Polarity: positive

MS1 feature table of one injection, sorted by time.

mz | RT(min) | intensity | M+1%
111.990 | 5.94 | 1.9e1 | -
154.993 | 5.94 | 1.1e1 | -
143.962 | 5.95 | 1.3e1 | -
1476.442 | 5.95 | 6.1e0 | -
117.938 | 5.96 | 9.1e0 | -
143.043 | 5.98 | 8.1e0 | -
115.970 | 5.99 | 1.8e1 | -
112.960 | 5.99 | 9.4e0 | -
158.004 | 6.00 | 4.2e1 | -
112.021 | 6.02 | 2.5e1 | -
130.013 | 6.03 | 2.5e1 | -
236.937 | 6.04 | 7.1e0 | -
154.987 | 6.05 | 2.1e1 | -
469.081 | 6.05 | 1.4e1 | -
100.512 | 6.06 | 1.4e1 | -
114.975 | 6.08 | 1.2e1 | -
145.935 | 6.09 | 1.6e1 | -
115.971 | 6.09 | 1.4e1 | -
139.996 | 6.09 | 7.9e0 | -
110.020 | 6.11 | 1.9e1 | -
145.938 | 6.12 | 1.0e1 | -
117.963 | 6.12 | 6.8e0 | -
141.959 | 6.14 | 3.1e1 | -
111.991 | 6.14 | 2.3e1 | -
169.981 | 6.14 | 1.7e1 | -
171.994 | 6.16 | 1.8e1 | -
158.007 | 6.16 | 4.2e1 | -
100.514 | 6.16 | 1.7e1 | -
111.988 | 6.17 | 2.3e1 | -
142.969 | 6.17 | 8.1e0 | -
137.986 | 6.18 | 7.1e0 | -
117.939 | 6.19 | 8.0e0 | -
141.965 | 6.20 | 4.2e1 | -
141.002 | 6.21 | 8.1e0 | -
101.015 | 6.21 | 6.3e0 | -
112.960 | 6.22 | 1.4e1 | -
139.988 | 6.22 | 1.3e1 | -
165.988 | 6.22 | 7.3e0 | -
102.021 | 6.24 | 1.3e1 | -
158.002 | 6.25 | 3.6e1 | -
149.956 | 6.25 | 9.1e0 | -
114.970 | 6.26 | 1.1e1 | -
112.963 | 6.27 | 1.3e1 | -
331.066 | 6.28 | 1.5e1 | -
1461.264 | 6.28 | 8.1e0 | -
116.976 | 6.28 | 7.1e0 | -
124.967 | 6.28 | 6.1e0 | -
117.965 | 6.29 | 1.0e1 | -
102.017 | 6.30 | 1.8e1 | -
111.522 | 6.30 | 1.3e1 | -
128.956 | 6.31 | 5.5e1 | -
430.112 | 6.32 | 3.8e1 | -
156.965 | 6.32 | 1.2e1 | -
139.025 | 6.32 | 8.1e0 | -
399.182 | 6.33 | 1.3e1 | -
301.242 | 6.33 | 1.7e1 | -
714.229 | 6.33 | 1.0e1 | -
126.960 | 6.33 | 9.6e0 | -
112.959 | 6.34 | 1.2e1 | -
391.260 | 6.34 | 7.1e0 | -
112.019 | 6.37 | 2.8e1 | -
171.993 | 6.38 | 1.6e1 | -
114.973 | 6.38 | 1.2e1 | -
158.005 | 6.40 | 4.5e1 | -
801.167 | 6.40 | 2.4e1 | 46
556.128 | 6.40 | 8.1e0 | -
763.158 | 6.42 | 2.6e1 | -
102.018 | 6.42 | 1.9e1 | -
873.125 | 6.42 | 1.6e1 | -
1461.559 | 6.42 | 1.3e1 | -
574.145 | 6.42 | 6.1e0 | -
130.012 | 6.43 | 2.2e1 | -
177.049 | 6.43 | 7.1e0 | -
111.987 | 6.44 | 2.1e1 | -
141.962 | 6.45 | 4.3e1 | -
143.045 | 6.45 | 1.5e1 | -
115.965 | 6.47 | 1.7e1 | -
112.968 | 6.47 | 1.6e1 | -
236.934 | 6.48 | 7.1e0 | -
143.039 | 6.49 | 8.8e0 | -
137.983 | 6.49 | 5.1e0 | -
171.147 | 6.51 | 7.2e0 | -
159.964 | 6.52 | 1.1e1 | -
186.956 | 6.54 | 4.9e1 | -
145.930 | 6.54 | 1.4e1 | -
241.883 | 6.54 | 1.3e1 | -
171.989 | 6.55 | 1.3e1 | -
139.992 | 6.55 | 1.2e1 | -
112.019 | 6.56 | 2.9e1 | -
159.969 | 6.56 | 1.1e1 | -
110.022 | 6.57 | 2.0e1 | -
115.970 | 6.57 | 2.0e1 | -
156.968 | 6.57 | 1.4e1 | -
169.977 | 6.61 | 1.6e1 | -
112.965 | 6.61 | 1.4e1 | -
141.959 | 6.63 | 3.8e1 | -
117.938 | 6.64 | 9.1e0 | -
100.514 | 6.66 | 1.8e1 | -
241.874 | 6.67 | 1.1e1 | -
186.958 | 6.68 | 4.1e1 | -
